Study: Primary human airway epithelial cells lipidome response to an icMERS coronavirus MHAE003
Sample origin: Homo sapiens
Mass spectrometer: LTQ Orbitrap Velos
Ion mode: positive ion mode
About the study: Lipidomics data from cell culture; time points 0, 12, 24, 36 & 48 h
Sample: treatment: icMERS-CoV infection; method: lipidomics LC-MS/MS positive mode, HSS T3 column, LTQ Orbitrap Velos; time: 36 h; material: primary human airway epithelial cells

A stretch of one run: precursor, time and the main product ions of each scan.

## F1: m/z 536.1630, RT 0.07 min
299.0615:999 281.0509:542 149.0448:461 415.0361:415 344.9759:214 167.0552:177 359.0283:149 223.0634:99 221.0837:94 341.0172:63

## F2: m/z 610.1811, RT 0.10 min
355.0696:999 285.0094:301 221.0840:259 299.0615:214 149.0447:167 239.0946:158 281.0510:125 415.0367:105 400.9844:100 418.9949:82

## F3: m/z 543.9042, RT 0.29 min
526.2778:999 527.3651:750 499.3994:678 525.6216:614 463.4137:584 481.5243:583 462.4142:319 500.3791:285 498.5930:249 459.0809:218

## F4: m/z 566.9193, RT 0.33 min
549.5469:999 522.2140:779 548.6352:613 427.0734:412 526.0805:367 469.2942:301 506.8372:274 523.1021:263 550.5687:176 511.4731:157

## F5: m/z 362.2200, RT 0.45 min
317.2300:999 299.2255:932 345.3503:694 302.2237:455 321.0996:330 304.2358:271 228.1482:197 169.2093:171 320.1491:165 267.1548:161

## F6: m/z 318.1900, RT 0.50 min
301.2526:999 300.3427:659 273.2891:545 255.3136:351 276.2180:140 276.9877:119 259.1910:107 241.1133:107 177.1837:107 211.1537:103

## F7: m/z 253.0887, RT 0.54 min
235.2267:999 236.2437:253 195.1543:187 211.2451:129 153.1908:82 154.1981:62 155.1178:39 212.2130:27 113.1095:26 208.1634:24

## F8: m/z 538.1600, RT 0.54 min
301.0583:999 299.0612:915 417.0343:783 149.0446:776 283.0479:605 281.0506:562 300.0616:367 346.9745:265 167.0554:253 361.0257:225

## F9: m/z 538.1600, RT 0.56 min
521.2415:999 505.1979:349 283.1767:102 521.8612:80 281.1971:72 520.0688:68 282.1773:47 478.1761:25 506.1956:20 441.5295:12

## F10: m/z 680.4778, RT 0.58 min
662.4114:999 624.6147:474 619.8046:404 636.3446:329 663.4336:296 649.9545:225 621.2881:174 618.0477:165 590.8284:162 582.9606:161

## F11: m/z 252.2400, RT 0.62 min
180.1719:999 138.1538:243 153.0894:230 140.1852:142 180.7856:110 234.2079:53 235.2541:30 208.9150:28 196.1327:16 207.2028:16

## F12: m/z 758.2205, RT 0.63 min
299.0614:999 359.0280:709 281.0508:541 149.0445:504 415.0361:470 341.0175:332 355.0692:330 221.0843:308 225.0424:302 239.0943:207

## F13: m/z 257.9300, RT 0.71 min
257.9320:999 113.0591:110 234.8987:104 227.8855:78 249.0979:73

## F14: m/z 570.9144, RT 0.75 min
554.0858:999 552.9539:561 511.2342:396 530.1678:283 562.5950:277 525.7249:249 507.5777:237 473.2097:229 500.2249:196 514.3386:192

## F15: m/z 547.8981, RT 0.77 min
530.2153:999 484.7115:818 531.1264:542 529.5306:428 485.5117:347 503.2359:339 488.2787:332 467.6658:232 489.2148:221 504.2058:205

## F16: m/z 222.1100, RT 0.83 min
178.2193:999 204.2341:601 164.1725:285 181.0584:195 176.1177:130 196.0876:106 119.0994:66 138.1118:64 82.9997:62 123.0675:53

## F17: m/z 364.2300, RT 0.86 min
346.3279:999 301.2328:584 248.2129:490 329.3524:435 347.3769:262 319.2719:220 169.1225:219 320.2786:176 115.0479:160 247.2494:160

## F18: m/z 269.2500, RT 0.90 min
233.2746:999 252.2770:206 177.2305:205 169.1504:200 209.0492:178 195.0195:128 225.2795:114 206.9738:100 166.9248:78 226.1712:55

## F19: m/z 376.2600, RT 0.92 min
331.1936:999 341.2308:992 359.1832:924 358.3951:820 313.2791:576 246.2923:290 203.2280:259 293.3492:254 317.1306:180 334.2512:160

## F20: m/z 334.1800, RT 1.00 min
289.2335:999 271.1923:810 317.3125:807 306.2424:409 262.2541:290 292.8013:272 275.2583:270 171.1742:231 260.3186:214 109.1382:201

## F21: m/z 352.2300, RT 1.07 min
334.2564:999 289.3629:400 335.2770:377 311.0718:245 278.2137:208 255.0729:174 307.2955:167 123.1541:131 251.7962:119 310.2725:106

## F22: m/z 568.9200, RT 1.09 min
551.2917:999 509.2317:396 528.0858:266 525.3728:235 505.1592:233 550.3619:210 552.3757:195 471.2303:192 524.3055:173 533.3651:156

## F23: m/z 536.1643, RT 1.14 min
299.0614:999 281.0508:574 149.0447:487 415.0360:450 344.9756:205 359.0279:176 167.0552:171 223.0631:98 221.0840:90 341.0175:65

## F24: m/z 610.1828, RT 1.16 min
355.0697:999 285.0095:289 221.0840:255 299.0618:224 149.0448:170 239.0947:155 281.0512:111 415.0364:107 400.9842:96 418.9951:79

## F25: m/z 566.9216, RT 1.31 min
526.0403:999 549.6970:923 548.8892:794 507.2466:694 503.5017:376 531.0161:355 521.6657:305 478.2534:297 511.8217:297 523.0754:294

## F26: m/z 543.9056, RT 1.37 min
527.2106:999 526.0304:786 484.0233:438 481.4385:351 500.3139:284 498.8522:260 463.4199:212 480.5148:211 499.5435:195 283.1727:192

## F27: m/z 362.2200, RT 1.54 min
302.3116:999 232.2889:822 299.1718:790 345.3417:670 303.3555:587 320.2734:428 281.2515:400 327.1221:390 285.0857:161 321.1386:154

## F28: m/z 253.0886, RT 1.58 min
235.2436:999 196.2104:391 181.2052:344 180.2116:317 195.1626:142 217.2440:85 193.2312:76 207.2587:67 211.2395:59 140.1741:57

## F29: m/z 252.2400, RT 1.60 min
138.1250:999 180.9571:572 138.8274:256 211.1163:66 221.2612:54 141.9663:34 165.1345:29 208.1271:26 61.9307:16 183.2200:16

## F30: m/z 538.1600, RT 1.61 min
301.0584:999 299.0611:812 417.0338:726 149.0445:634 283.0479:469 281.0507:414 300.0617:408 167.0552:282 346.9730:237 282.0509:222

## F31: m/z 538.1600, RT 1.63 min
521.2881:999 505.3715:369 283.1961:104 520.1222:80 281.1819:60 504.4594:37 522.2750:34 282.3335:22 480.4126:13 440.2846:13

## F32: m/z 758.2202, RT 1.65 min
299.0613:999 149.0447:699 359.0277:653 281.0511:476 221.0839:360 344.9764:338 167.0552:334 225.0430:310 341.0176:304 285.0091:238

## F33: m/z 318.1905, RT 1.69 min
301.2141:999 273.2593:650 300.3366:468 276.7388:345 255.3108:322 157.1675:269 283.2397:251 143.1672:200 260.1863:172 275.1364:167

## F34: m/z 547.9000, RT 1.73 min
485.3652:999 530.5399:923 529.7170:599 483.3128:361 445.4120:340 488.2018:325 503.7919:319 489.9908:234 501.5968:220 463.7932:195

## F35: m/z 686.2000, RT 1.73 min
361.0258:999 359.0281:782 357.0674:466 355.0699:456 221.0835:438 225.0426:433 360.0277:424 149.0450:386 343.0150:336 341.0167:334

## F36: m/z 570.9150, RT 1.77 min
553.3339:999 511.0562:657 552.5052:604 530.1733:437 554.3938:419 473.1130:412 562.7120:319 526.3187:236 551.5621:226 525.6344:203

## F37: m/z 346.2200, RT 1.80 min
329.3842:999 301.2664:893 283.2975:842 311.3311:194 274.2993:127 271.2868:110 286.0881:104 284.3142:102 305.2038:69 207.2136:66

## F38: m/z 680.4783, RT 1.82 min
662.4185:999 637.1288:559 658.4712:391 663.4423:349 559.3107:305 636.0438:303 541.2338:272 568.5314:268 659.9182:225 621.2289:214

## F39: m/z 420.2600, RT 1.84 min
402.3301:999 403.3873:893 339.3952:511 357.2399:435 375.3008:357 361.0370:320 384.3778:281 276.2309:232 299.1422:223 321.9076:202

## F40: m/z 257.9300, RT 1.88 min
257.9323:999 98.9760:93 187.2043:78 161.1568:66 215.7802:66

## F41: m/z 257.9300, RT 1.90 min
241.2349:999 240.2800:399 217.0233:204 197.1544:201 173.2222:201 198.1986:198 223.1162:164 212.2176:156 213.1523:147 214.1352:132

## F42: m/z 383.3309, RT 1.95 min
365.3878:999 327.2721:360 323.1701:268 339.2591:204 338.2810:149 325.2830:108 341.3130:107 366.3683:104 321.2281:92 253.3035:92

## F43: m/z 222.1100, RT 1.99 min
181.0790:999 205.1057:401 166.1855:245 177.1933:220 125.8517:188 152.1816:179 162.1082:168 207.2293:146 124.9820:142 197.2499:142

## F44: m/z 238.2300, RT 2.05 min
139.1585:999 220.2180:644 197.1016:605 221.2060:313 196.2025:294 178.0035:273 195.2504:187 198.0497:118 167.0136:115 180.1377:106

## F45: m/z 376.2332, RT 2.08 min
296.8627:999 314.8730:556 156.0444:319 256.8930:298 233.9706:279 103.9456:238 152.8134:225 251.8178:224 102.1167:200 117.0748:197

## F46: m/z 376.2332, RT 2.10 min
359.2717:999 360.2841:324 317.0251:239 332.3835:214 289.2740:116 247.2464:115 318.2506:114 319.2762:109 333.1603:105 315.6947:96

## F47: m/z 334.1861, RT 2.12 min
317.2234:999 316.3334:444 289.2789:389 299.1516:321 274.7791:309 325.9043:183 290.2792:164 231.2248:138 220.1299:128 179.2113:103

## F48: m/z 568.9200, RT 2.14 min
551.2156:999 471.3571:689 552.2464:520 505.4806:472 495.3653:308 528.1791:305 487.4674:291 533.6890:289 512.2146:268 525.3000:219

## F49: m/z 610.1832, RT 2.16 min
355.0697:999 285.0095:302 221.0840:253 299.0616:223 239.0946:169 149.0448:148 281.0510:122 415.0365:91 400.9847:90 418.9950:80

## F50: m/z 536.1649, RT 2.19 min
299.0616:999 281.0510:568 149.0448:485 415.0362:428 344.9759:217 167.0553:183 359.0283:147 221.0841:101 223.0633:92 341.0175:66

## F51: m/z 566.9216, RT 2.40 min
526.1237:999 549.5051:763 548.7430:738 507.2674:620 558.5803:489 521.9392:249 532.1010:221 503.3826:209 510.1062:208 550.3672:201

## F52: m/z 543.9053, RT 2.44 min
526.4312:999 527.3641:815 525.5590:709 481.1837:301 484.8279:290 535.5269:277 483.5834:260 424.3217:197 446.0072:190 509.5247:186

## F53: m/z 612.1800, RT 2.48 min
357.0672:999 355.0695:624 356.0699:382 221.0837:207 239.0944:140 149.0446:125 417.0354:119 301.0586:112 299.0616:108 285.0092:89

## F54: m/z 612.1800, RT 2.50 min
357.1955:999 355.1782:531 356.1803:384 450.2505:219 579.4323:105 595.2554:104 283.2062:45 373.2773:41 567.4491:39 594.2270:38

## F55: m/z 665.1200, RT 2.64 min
543.2691:999 525.2512:640 608.5910:560 542.2026:419 609.5731:214 524.2490:211 607.5878:71 552.6035:52 647.5315:38 553.5803:22

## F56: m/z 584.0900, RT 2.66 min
575.8883:999 567.4235:621 566.4269:367 539.4458:183 565.3101:169 576.7357:119 346.2964:100 540.4793:100 527.4647:87 552.1447:82

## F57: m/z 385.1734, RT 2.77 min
239.1057:999 147.0763:308 130.0499:158

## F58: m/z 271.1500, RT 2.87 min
225.2689:999 253.2678:436 197.1754:223 235.2339:142 169.1148:77 215.1242:64 141.1119:55 167.1718:55 211.2071:53 252.2604:51

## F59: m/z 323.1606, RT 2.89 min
239.1025:999 220.1077:112 221.0926:85 323.1569:75 304.1665:63 155.0448:58 149.0596:55 260.1122:43 123.1170:41 222.0750:38

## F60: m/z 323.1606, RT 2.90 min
239.1851:999 221.2133:203 305.2567:107 239.8570:106 304.2742:21 222.2789:17 220.2788:17 277.2596:14 306.2218:11

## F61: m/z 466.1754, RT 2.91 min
449.2968:999 409.2350:196 457.2456:147 457.8835:109 410.2380:87 421.3835:42 420.3827:36 447.5462:32 450.1045:30 434.3929:20

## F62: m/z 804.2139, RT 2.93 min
787.5939:999 769.4012:986 619.7222:882 786.7065:335 796.2377:141 772.5630:116 618.8284:75 620.7108:68 699.4766:68 768.4863:63

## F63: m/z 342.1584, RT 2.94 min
325.2248:999 324.3380:527 297.2819:239 213.0166:209 239.1544:104 298.2825:103 240.2409:54 310.2973:53 286.3030:53 201.2232:46

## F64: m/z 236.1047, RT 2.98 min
219.1409:999 218.2184:295 217.2064:146 219.8475:78 154.1602:69 178.1093:38 192.1726:24 190.1566:20 175.2014:18 191.2060:18

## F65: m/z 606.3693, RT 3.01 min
598.0258:999 589.4791:920 588.5926:97 590.1777:68 571.5458:64 267.3294:56 594.9380:39 266.3301:23 531.7429:16 561.6114:15

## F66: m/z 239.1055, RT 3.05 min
221.2817:999 133.1448:962 131.1629:246 179.1997:188 222.1676:187 137.1781:83 177.1374:78 167.0482:61 126.8428:50 213.0958:41

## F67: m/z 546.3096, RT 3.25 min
528.4124:999 382.2796:823 464.2946:693 486.3514:491 529.3813:490 330.3148:402 329.2083:365 171.2188:282 381.1866:224 472.4421:219

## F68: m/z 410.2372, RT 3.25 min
175.0340:999 246.1068:726 246.0798:618 176.0383:611 245.0754:313 328.0835:252 259.0877:65 95.9784:60 134.0191:56 163.0806:56

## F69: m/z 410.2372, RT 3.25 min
328.1909:999 329.1435:325 392.3957:228 323.3032:209 350.1990:186 246.1523:185 327.2105:171 393.3665:146 352.3094:110 247.1137:106

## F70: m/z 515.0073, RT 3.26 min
186.9951:999 268.9983:559 104.9923:363

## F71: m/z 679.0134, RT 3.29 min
186.9952:999 268.9984:716 104.9924:370

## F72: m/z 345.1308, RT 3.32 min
345.1300:999 271.0940:568 213.0521:321 104.9922:120 123.0416:67 197.0782:66 199.0369:62 213.1086:59 137.0572:46 181.0244:34

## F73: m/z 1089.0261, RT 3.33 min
925.3419:999 1007.3252:739 843.1245:191 924.4291:184 1071.9763:73 702.0236:67 991.2844:63 926.0621:54 923.1512:50 744.9518:42

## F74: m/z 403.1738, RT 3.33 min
403.1714:999 271.0939:888 199.0363:239 329.1346:204 197.0781:130 123.0416:124 255.1198:93 137.0573:90 197.0569:80 213.0218:71

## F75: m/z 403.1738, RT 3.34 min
271.2183:999 329.2986:558 199.1018:142 211.1701:128 197.1406:105 321.0956:74 343.3022:60 255.1650:60 213.1657:51 269.2965:49

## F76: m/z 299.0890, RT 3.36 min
217.0807:999 299.0886:609 135.0027:239 225.0519:220 140.1433:94 123.1168:20 211.0946:18 226.1422:18 140.1082:12

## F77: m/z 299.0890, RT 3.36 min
225.1418:999 217.2310:633 281.2767:104 225.9777:55 218.0674:50 267.3065:45 253.0710:39 241.2914:36 195.2051:31 211.7767:28

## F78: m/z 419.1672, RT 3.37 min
345.2686:999 271.1859:457 287.2004:359 213.1378:287 227.1705:152 327.2256:115 387.2790:103 285.2959:67 197.1824:62 211.1885:53

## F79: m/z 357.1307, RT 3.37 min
357.1301:999 283.0938:210 225.0519:177 199.0363:47 209.0776:42 223.0731:32 197.0779:24 197.0570:21 137.0572:20 275.0659:19

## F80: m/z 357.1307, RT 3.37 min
283.2488:999 225.1656:434 209.2388:106 269.2925:101 199.1156:96 275.1745:69 339.3296:59 197.1155:52 348.8672:42 299.2848:41

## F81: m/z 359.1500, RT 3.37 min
191.0399:999 359.1465:929 271.0939:606 227.0675:239 285.1107:93 123.0415:81 197.0777:56 211.0933:55 199.0362:43 139.0158:43

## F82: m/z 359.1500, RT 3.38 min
271.2685:999 285.2595:294 227.1671:189 191.1604:134 197.1214:85 341.4187:42 139.0627:40 277.1763:39 199.1500:36 213.2100:32

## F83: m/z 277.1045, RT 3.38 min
259.2092:999 245.1534:76 148.1877:73 177.0971:58 219.1424:51 217.2709:48 231.2552:41 239.2835:36 179.1742:33 146.1686:33

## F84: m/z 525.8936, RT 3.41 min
508.4255:999

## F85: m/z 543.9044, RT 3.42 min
375.1691:999 397.3073:393 527.1609:362 359.2158:328 526.3520:317 499.5890:315 525.5764:295 535.5306:204 376.2668:134 393.4725:123

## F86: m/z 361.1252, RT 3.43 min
287.2687:999 213.2126:249 229.1742:136 343.3745:96 271.2918:85 273.2580:75 329.3141:46 227.2127:41 199.1912:37 155.1001:36

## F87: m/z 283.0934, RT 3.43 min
177.2151:999 225.1061:938 133.0332:458 223.2304:390 209.1909:363 237.2428:359 195.2395:301 89.0540:274 140.1589:264 251.2819:246

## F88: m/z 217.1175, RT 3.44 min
156.1617:999 113.1524:986 187.1873:923 199.2091:672 83.0868:559 155.1797:537 111.1345:315 153.1743:174 200.1472:166 125.0779:147

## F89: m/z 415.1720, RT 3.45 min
341.2819:999 283.2827:541 327.2567:322 397.3707:288 209.2151:190 383.3431:152 223.1640:147 271.2944:127 195.2295:111 357.3080:104

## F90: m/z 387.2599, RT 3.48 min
171.1491:999 255.1201:166 195.0993:91 181.0832:80 183.0623:62 313.1609:37 225.0536:35 218.8576:34 196.8655:30 185.8626:27

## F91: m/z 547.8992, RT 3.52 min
529.9449:999 530.9770:608 415.4261:513 402.2157:471 450.2441:268 515.8192:243 504.2902:221 417.3528:217 408.3091:189 516.6578:180

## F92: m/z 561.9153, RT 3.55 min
529.9915:999 544.1864:305 543.5237:289 544.8821:170 545.5245:106 517.2612:77 553.2582:66 477.0145:61 447.2420:57 457.2430:56

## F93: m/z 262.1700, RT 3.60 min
217.1178:999 98.0600:295 138.0911:165 156.1018:83 172.0966:56 113.0834:49 244.1171:37 111.0681:35 133.0602:31 155.1066:25

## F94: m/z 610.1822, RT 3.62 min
355.0695:999 285.0093:294 221.0839:230 299.0614:202 149.0447:173 239.0945:163 281.0508:117 415.0360:100 418.9950:86 400.9843:84

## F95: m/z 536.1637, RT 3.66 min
299.0615:999 281.0508:529 149.0447:484 415.0361:418 344.9759:202 167.0553:192 359.0282:146 221.0838:99 223.0631:95 239.0943:72

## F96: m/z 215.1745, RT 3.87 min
185.2160:999 74.0822:787 156.1552:679 155.2030:381 97.1330:375 169.1681:191 198.2459:182 157.0555:155 183.2291:138 195.9394:97

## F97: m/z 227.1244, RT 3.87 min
169.2094:999 151.1277:934 195.2095:382 197.1987:130 151.8629:72 138.1607:30 153.1298:27 165.0688:22 198.2049:20

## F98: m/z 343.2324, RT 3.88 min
143.1178:999 211.0931:534 140.1432:489 269.1346:248 255.1205:176 183.0620:138 195.0982:106 181.0836:98 123.0425:75 106.9131:71

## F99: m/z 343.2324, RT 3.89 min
143.0934:999 325.3649:180 283.2282:152 211.1495:143 269.3018:118 285.2589:78 140.1660:65 255.1933:55 326.3506:51 181.1344:41

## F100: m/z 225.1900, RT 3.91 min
207.2579:999 189.0738:134 152.1957:99 167.1862:60 168.0997:35 193.2359:25 155.1593:25 127.1576:21 153.0109:17 125.0226:17
